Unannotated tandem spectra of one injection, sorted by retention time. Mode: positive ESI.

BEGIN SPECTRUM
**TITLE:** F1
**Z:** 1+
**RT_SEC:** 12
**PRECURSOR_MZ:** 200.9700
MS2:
	190.9887, 100
	84.9598, 40
	162.9938, 26
	134.9988, 24
	200.9729, 21
	172.9781, 12
	191.9896, 11
	153.0094, 10
	102.9703, 8
	84.0809, 6
	116.9882, 4
	144.9830, 3
	163.9945, 3
	120.9809, 2
	135.9997, 2
END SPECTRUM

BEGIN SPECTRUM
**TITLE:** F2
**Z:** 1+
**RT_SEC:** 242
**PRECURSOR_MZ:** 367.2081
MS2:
	367.2099, 100
	91.9278, 37
	91.9335, 10
	61.0655, 8
	188.0465, 8
END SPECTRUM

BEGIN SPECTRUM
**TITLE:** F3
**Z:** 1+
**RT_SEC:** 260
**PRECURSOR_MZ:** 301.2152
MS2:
	301.2156, 100
	67.0545, 11
	143.0859, 11
	241.1957, 10
	283.2038, 10
	185.0957, 9
	70.0656, 8
	171.1176, 8
	131.0861, 8
	93.0698, 8
	180.9933, 8
	79.0545, 7
	157.1013, 7
END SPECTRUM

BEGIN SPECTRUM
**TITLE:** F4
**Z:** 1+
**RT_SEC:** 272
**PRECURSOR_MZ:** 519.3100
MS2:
	447.2942, 100
	519.3079, 81
	148.0047, 12
	501.2379, 7
	153.8672, 7
	124.9264, 7
	108.0886, 7
	132.0978, 6
END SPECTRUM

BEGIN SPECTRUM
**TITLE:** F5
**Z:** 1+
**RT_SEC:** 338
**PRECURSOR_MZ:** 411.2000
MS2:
	411.1991, 100
	409.1838, 25
	335.1446, 20
	407.1670, 12
	333.1293, 7
	158.0933, 5
	238.2529, 4
	389.1571, 4
	367.1358, 3
	353.8676, 3
	300.2228, 3
	237.2525, 3
	116.0703, 3
	72.9370, 3
END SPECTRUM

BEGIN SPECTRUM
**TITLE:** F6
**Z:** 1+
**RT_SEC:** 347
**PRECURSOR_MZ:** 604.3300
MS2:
	214.0476, 100
	413.2665, 18
	604.3288, 11
	86.0964, 11
	515.9446, 8
	500.3002, 8
	472.8576, 8
	538.1473, 8
	401.8773, 8
	221.9795, 7
	269.2246, 7
	64.9065, 7
	59.0500, 7
	116.0904, 7
	50.0434, 5
END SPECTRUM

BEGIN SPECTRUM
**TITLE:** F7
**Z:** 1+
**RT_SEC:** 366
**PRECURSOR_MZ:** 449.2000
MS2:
	449.1982, 100
	172.9527, 85
	154.9418, 44
	228.9790, 34
	210.9680, 33
	190.9635, 11
	136.9313, 10
	431.1878, 7
	195.8824, 7
	441.0673, 7
	313.2045, 7
	278.2863, 6
END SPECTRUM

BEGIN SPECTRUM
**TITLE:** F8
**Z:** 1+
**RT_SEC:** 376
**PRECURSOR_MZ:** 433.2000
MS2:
	433.2032, 100
	172.9525, 86
	154.9422, 33
	190.9630, 22
	210.9681, 16
	415.1942, 15
	136.9313, 9
	228.9789, 7
	355.3223, 4
	176.0429, 4
	381.1629, 4
	195.2021, 4
	305.9428, 4
	67.0037, 3
END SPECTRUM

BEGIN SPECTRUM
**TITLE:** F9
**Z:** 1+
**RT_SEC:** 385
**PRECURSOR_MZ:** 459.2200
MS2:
	172.9524, 100
	459.2218, 72
	154.9417, 64
	441.2062, 51
	417.2374, 35
	146.9818, 33
	190.9629, 23
	136.9314, 18
	313.2754, 10
	210.9672, 10
	176.9925, 9
	228.9794, 6
	419.0438, 5
	112.1214, 5
	192.9584, 5
	61.8992, 5
	138.0244, 5
	57.0704, 4
	97.9022, 4
END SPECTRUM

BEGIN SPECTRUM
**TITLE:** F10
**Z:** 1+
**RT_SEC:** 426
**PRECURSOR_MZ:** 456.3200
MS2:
	456.3206, 100
	321.2760, 53
	115.0369, 7
	401.1308, 3
	121.8925, 3
	204.9407, 3
	166.9535, 3
END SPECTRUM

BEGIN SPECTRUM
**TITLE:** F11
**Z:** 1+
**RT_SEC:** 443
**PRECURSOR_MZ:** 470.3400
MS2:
	470.3371, 100
	321.2769, 53
	90.9766, 4
	233.7361, 4
	382.0792, 3
	212.2482, 3
END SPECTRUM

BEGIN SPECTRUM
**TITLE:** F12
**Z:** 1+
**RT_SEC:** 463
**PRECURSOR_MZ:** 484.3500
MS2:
	484.3536, 100
	321.2763, 44
	89.0599, 10
	349.2121, 8
	342.3081, 8
	91.9279, 6
	226.2789, 5
	106.0774, 5
	134.9444, 4
	58.9605, 4
	56.0391, 4
END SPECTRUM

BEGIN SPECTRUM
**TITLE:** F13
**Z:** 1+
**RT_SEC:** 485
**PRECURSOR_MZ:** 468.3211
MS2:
	468.3203, 100
	319.2607, 22
	187.0370, 7
	172.0488, 6
	428.0428, 4
	64.0208, 4
	55.9326, 3
	64.0487, 3
END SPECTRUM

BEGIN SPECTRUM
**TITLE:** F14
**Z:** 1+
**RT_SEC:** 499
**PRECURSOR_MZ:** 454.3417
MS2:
	454.3417, 100
	172.0492, 16
	305.2798, 12
	119.0881, 1
	129.1397, 1
END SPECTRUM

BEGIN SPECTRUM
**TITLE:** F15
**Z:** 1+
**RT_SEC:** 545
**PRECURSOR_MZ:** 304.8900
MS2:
	90.9767, 100
	91.9281, 11
	64.9777, 9
	65.0931, 5
	56.9077, 5
	51.0690, 5
END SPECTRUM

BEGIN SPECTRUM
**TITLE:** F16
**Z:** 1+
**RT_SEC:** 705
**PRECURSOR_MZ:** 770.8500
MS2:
	226.9516, 100
	158.9642, 65
	90.9767, 53
	362.9269, 11
	430.9120, 6
	294.9388, 3
	91.9272, 2
END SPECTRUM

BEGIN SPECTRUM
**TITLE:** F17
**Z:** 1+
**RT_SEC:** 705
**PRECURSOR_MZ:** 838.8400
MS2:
	226.9516, 100
	158.9641, 55
	90.9766, 43
	362.9270, 20
	430.9165, 9
	294.9388, 2
END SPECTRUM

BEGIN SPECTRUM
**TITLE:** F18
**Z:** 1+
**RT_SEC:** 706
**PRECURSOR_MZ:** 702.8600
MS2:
	226.9517, 100
	158.9642, 58
	90.9767, 51
	362.9265, 12
	294.9386, 4
END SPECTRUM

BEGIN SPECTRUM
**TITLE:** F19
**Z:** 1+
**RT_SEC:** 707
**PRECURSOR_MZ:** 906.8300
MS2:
	226.9517, 100
	158.9642, 51
	90.9767, 46
	362.9264, 17
	430.9142, 13
	294.9390, 3
	227.9557, 2
END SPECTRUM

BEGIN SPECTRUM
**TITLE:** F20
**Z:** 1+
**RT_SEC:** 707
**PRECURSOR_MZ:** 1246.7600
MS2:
	226.9518, 100
	158.9641, 46
	90.9767, 37
	91.9295, 16
	362.9269, 7
	430.9138, 6
	423.2635, 4
	462.9604, 4
	189.8535, 4
	318.7195, 3
	370.3690, 3
	112.9475, 3
	82.9148, 3
	50.9648, 3
	55.9679, 2
END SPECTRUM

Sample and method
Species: Mus musculus
Mass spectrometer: Q Exactive
Preparation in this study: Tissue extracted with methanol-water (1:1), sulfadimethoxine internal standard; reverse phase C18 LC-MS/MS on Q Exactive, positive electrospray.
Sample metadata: extract: methanol-water (1:1); method: reverse phase C18, positive ESI, Q Exactive
Title: ABX 3D Mouse Plates 1-16
Accession: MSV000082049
